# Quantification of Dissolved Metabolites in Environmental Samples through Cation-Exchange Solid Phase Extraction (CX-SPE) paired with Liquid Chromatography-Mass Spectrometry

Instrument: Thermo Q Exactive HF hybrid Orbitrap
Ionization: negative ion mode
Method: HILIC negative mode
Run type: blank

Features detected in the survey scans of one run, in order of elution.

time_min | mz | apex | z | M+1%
7.91 | 199.062 | 3.5e4 | - | -
7.91 | 328.156 | 3.4e4 | - | -
7.92 | 109.991 | 7.5e4 | - | -
7.92 | 169.053 | 7.2e4 | - | -
7.94 | 227.157 | 5.2e4 | - | -
7.94 | 93.017 | 4.4e4 | - | -
7.95 | 122.035 | 1.6e5 | - | -
7.95 | 119.024 | 7.0e4 | - | -
7.95 | 212.017 | 6.7e4 | - | -
7.95 | 174.067 | 5.4e4 | - | -
7.95 | 166.014 | 5.4e4 | - | -
7.95 | 156.056 | 5.0e4 | - | -
7.95 | 141.961 | 4.7e4 | - | -
7.95 | 98.035 | 4.5e4 | - | -
7.95 | 142.040 | 4.4e4 | - | -
7.95 | 94.962 | 4.2e4 | - | -
7.95 | 221.154 | 4.1e4 | - | -
7.95 | 148.062 | 3.7e4 | - | -
7.95 | 152.071 | 3.6e4 | - | -
7.97 | 242.104 | 3.9e4 | - | -
7.97 | 116.034 | 3.5e4 | - | -
7.99 | 114.935 | 2.3e5 | - | -
7.99 | 118.050 | 5.3e4 | - | -
7.99 | 95.984 | 4.7e4 | - | -
7.99 | 119.946 | 3.8e4 | - | -
8.00 | 200.986 | 8.2e4 | - | -
8.02 | 123.019 | 4.0e4 | - | -
8.03 | 143.107 | 1.4e5 | - | -
8.03 | 92.032 | 4.0e4 | - | -
8.03 | 256.029 | 3.6e4 | - | -
8.03 | 268.902 | 3.4e4 | - | -
8.05 | 227.997 | 4.2e4 | - | -
8.05 | 259.936 | 3.4e4 | - | -
8.08 | 144.056 | 1.4e5 | - | -
8.08 | 160.062 | 6.1e4 | - | -
8.08 | 78.973 | 4.7e4 | - | -
8.10 | 114.935 | 2.3e5 | - | -
8.10 | 292.892 | 4.6e4 | - | -
8.11 | 164.002 | 4.5e4 | - | -
8.13 | 122.035 | 1.3e5 | - | -
8.13 | 243.088 | 5.5e4 | - | -
8.13 | 104.024 | 5.4e4 | - | -
8.13 | 69.008 | 5.3e4 | - | -
8.14 | 272.019 | 1.7e5 | - | -
8.14 | 76.987 | 5.4e4 | - | -
8.14 | 377.984 | 3.3e4 | - | -
8.16 | 395.091 | 3.8e4 | - | -
8.17 | 201.113 | 1.1e5 | - | -
8.17 | 125.899 | 7.2e4 | - | -
8.19 | 99.044 | 3.4e4 | - | -
8.19 | 170.082 | 3.4e4 | - | -
8.20 | 137.035 | 1.5e5 | - | -
8.20 | 93.045 | 7.7e4 | - | -
8.22 | 171.102 | 4.6e4 | - | -
8.22 | 78.973 | 4.3e4 | - | -
8.22 | 215.010 | 3.6e4 | - | -
8.22 | 257.240 | 3.5e4 | - | -
8.24 | 379.138 | 3.4e4 | - | -
8.24 | 419.187 | 3.4e4 | - | -
8.25 | 174.078 | 3.9e4 | - | -
8.27 | 227.151 | 5.2e4 | - | -
8.28 | 122.035 | 1.1e5 | - | -
8.28 | 84.027 | 4.6e4 | - | -
8.28 | 115.050 | 3.9e4 | - | -
8.28 | 173.035 | 3.8e4 | - | -
8.28 | 203.093 | 3.5e4 | - | -
8.30 | 190.001 | 7.2e4 | - | -
8.30 | 69.008 | 5.2e4 | - | -
8.30 | 138.030 | 3.7e4 | - | -
8.30 | 337.331 | 3.7e4 | - | -
8.30 | 122.024 | 3.5e4 | - | -
8.31 | 189.983 | 5.9e4 | - | -
8.33 | 330.862 | 1.6e5 | - | -
8.33 | 165.894 | 6.3e4 | - | -
8.33 | 182.825 | 5.5e4 | - | -
8.33 | 257.090 | 4.1e4 | - | -
8.35 | 332.860 | 1.7e5 | - | -
8.35 | 163.896 | 6.9e4 | - | -
8.35 | 253.884 | 4.5e4 | - | -
8.35 | 178.815 | 4.5e4 | - | -
8.35 | 169.849 | 4.2e4 | - | -
8.35 | 222.765 | 3.7e4 | - | -
8.36 | 290.007 | 9.3e4 | - | -
8.36 | 292.005 | 8.6e4 | - | -
8.36 | 108.039 | 5.6e4 | - | -
8.36 | 395.091 | 4.1e4 | - | -
8.36 | 255.882 | 3.9e4 | - | -
8.38 | 77.968 | 2.5e5 | - | -
8.38 | 301.889 | 7.1e4 | - | -
8.38 | 61.027 | 6.4e4 | - | -
8.38 | 303.887 | 5.2e4 | - | -
8.38 | 139.975 | 4.4e4 | - | -
8.38 | 94.997 | 3.7e4 | - | -
8.39 | 61.009 | 3.7e4 | - | -
8.39 | 196.025 | 3.3e4 | - | -
8.41 | 167.053 | 1.2e5 | - | -
8.41 | 116.958 | 5.1e4 | - | -
8.41 | 127.075 | 3.6e4 | - | -
8.44 | 214.081 | 2.3e5 | 1 | 12
8.44 | 116.071 | 4.5e4 | - | -
8.49 | 142.040 | 3.4e4 | - | -
8.50 | 152.034 | 4.3e4 | - | -
8.53 | 167.053 | 1.5e5 | - | -
8.53 | 247.061 | 3.5e4 | - | -
8.55 | 102.055 | 1.2e5 | - | -
8.56 | 61.005 | 4.0e4 | - | -
8.61 | 100.960 | 4.2e4 | - | -
8.61 | 74.961 | 3.3e4 | - | -
8.63 | 93.008 | 1.3e5 | - | -
8.63 | 89.013 | 7.3e4 | - | -
8.63 | 158.072 | 5.4e4 | - | -
8.63 | 203.093 | 5.3e4 | - | -
8.63 | 95.060 | 4.1e4 | - | -
8.64 | 147.067 | 1.7e5 | - | -
8.64 | 172.062 | 9.4e4 | - | -
8.64 | 116.024 | 9.2e4 | - | -
8.64 | 146.035 | 7.6e4 | - | -
8.64 | 165.077 | 7.5e4 | - | -
8.64 | 210.078 | 6.4e4 | - | -
8.64 | 117.045 | 5.6e4 | - | -
8.64 | 164.046 | 5.4e4 | - | -
8.64 | 215.092 | 5.3e4 | - | -
8.64 | 174.067 | 4.0e4 | - | -
8.66 | 148.051 | 2.4e5 | - | -
8.66 | 107.043 | 2.3e5 | - | -
8.66 | 122.035 | 2.0e5 | - | -
8.66 | 175.062 | 1.4e5 | - | -
8.66 | 90.009 | 1.4e5 | - | -
8.66 | 162.067 | 1.3e5 | - | -
8.66 | 144.056 | 1.3e5 | - | -
8.66 | 198.078 | 1.1e5 | - | -
8.66 | 177.077 | 1.1e5 | - | -
8.66 | 173.082 | 1.1e5 | - | -
8.66 | 149.046 | 1.1e5 | - | -
8.66 | 121.040 | 9.6e4 | - | -
8.66 | 161.083 | 8.1e4 | - | -
8.66 | 119.060 | 7.6e4 | - | -
8.66 | 161.046 | 7.6e4 | - | -
8.66 | 135.055 | 7.4e4 | - | -
8.66 | 202.073 | 7.2e4 | - | -
8.66 | 200.094 | 6.7e4 | - | -
8.66 | 69.008 | 6.2e4 | - | -
8.66 | 188.093 | 5.4e4 | - | -
8.66 | 164.082 | 5.0e4 | - | -
8.66 | 100.003 | 5.0e4 | - | -
8.66 | 140.046 | 4.8e4 | - | -
8.66 | 237.089 | 4.6e4 | - | -
8.66 | 176.057 | 4.2e4 | - | -
8.66 | 142.040 | 4.2e4 | - | -
8.66 | 122.071 | 4.0e4 | - | -
8.66 | 104.024 | 3.6e4 | - | -
8.66 | 211.074 | 3.5e4 | - | -
8.66 | 151.051 | 3.5e4 | - | -
8.67 | 138.030 | 5.7e4 | - | -
8.67 | 110.043 | 5.0e4 | - | -
8.67 | 139.050 | 5.0e4 | - | -
8.67 | 123.019 | 4.7e4 | - | -
8.67 | 234.042 | 4.3e4 | - | -
8.67 | 193.073 | 4.1e4 | - | -
8.67 | 93.017 | 3.6e4 | - | -
8.67 | 82.960 | 3.5e4 | - | -
8.67 | 150.030 | 3.5e4 | - | -
8.67 | 137.071 | 3.4e4 | - | -
8.67 | 84.990 | 3.4e4 | - | -
8.69 | 212.131 | 7.2e4 | - | -
8.69 | 94.996 | 5.0e4 | - | -
8.69 | 119.946 | 4.1e4 | - | -
8.69 | 68.024 | 3.5e4 | - | -
8.71 | 167.053 | 1.2e5 | - | -
8.71 | 200.986 | 5.1e4 | - | -
8.71 | 259.936 | 3.8e4 | - | -
8.71 | 162.030 | 3.4e4 | - | -
8.71 | 172.992 | 3.3e4 | - | -
8.72 | 214.080 | 2.4e5 | - | -
8.72 | 116.933 | 1.1e5 | - | -
8.72 | 61.027 | 6.3e4 | - | -
8.72 | 227.057 | 5.0e4 | - | -
8.72 | 98.966 | 3.4e4 | - | -
8.74 | 116.034 | 1.3e5 | - | -
8.74 | 183.992 | 6.4e4 | - | -
8.74 | 204.089 | 5.3e4 | - | -
8.74 | 159.030 | 3.3e4 | - | -
8.75 | 61.001 | 2.4e5 | - | -
8.75 | 227.146 | 5.6e4 | - | -
8.75 | 228.089 | 4.9e4 | - | -
8.77 | 537.213 | 4.7e4 | - | -
8.77 | 169.992 | 3.4e4 | - | -
8.78 | 92.049 | 1.4e5 | - | -
8.78 | 105.018 | 5.0e4 | - | -
8.78 | 421.169 | 3.6e4 | - | -
8.78 | 99.044 | 3.6e4 | - | -
8.78 | 366.036 | 3.5e4 | - | -
8.78 | 178.054 | 3.3e4 | - | -
8.80 | 167.053 | 1.5e5 | - | -
8.81 | 114.935 | 1.7e5 | - | -
8.81 | 66.009 | 1.6e5 | - | -
8.81 | 138.066 | 1.4e5 | - | -
8.81 | 111.019 | 1.1e5 | - | -
8.81 | 134.071 | 8.4e4 | - | -
8.81 | 225.089 | 7.4e4 | - | -
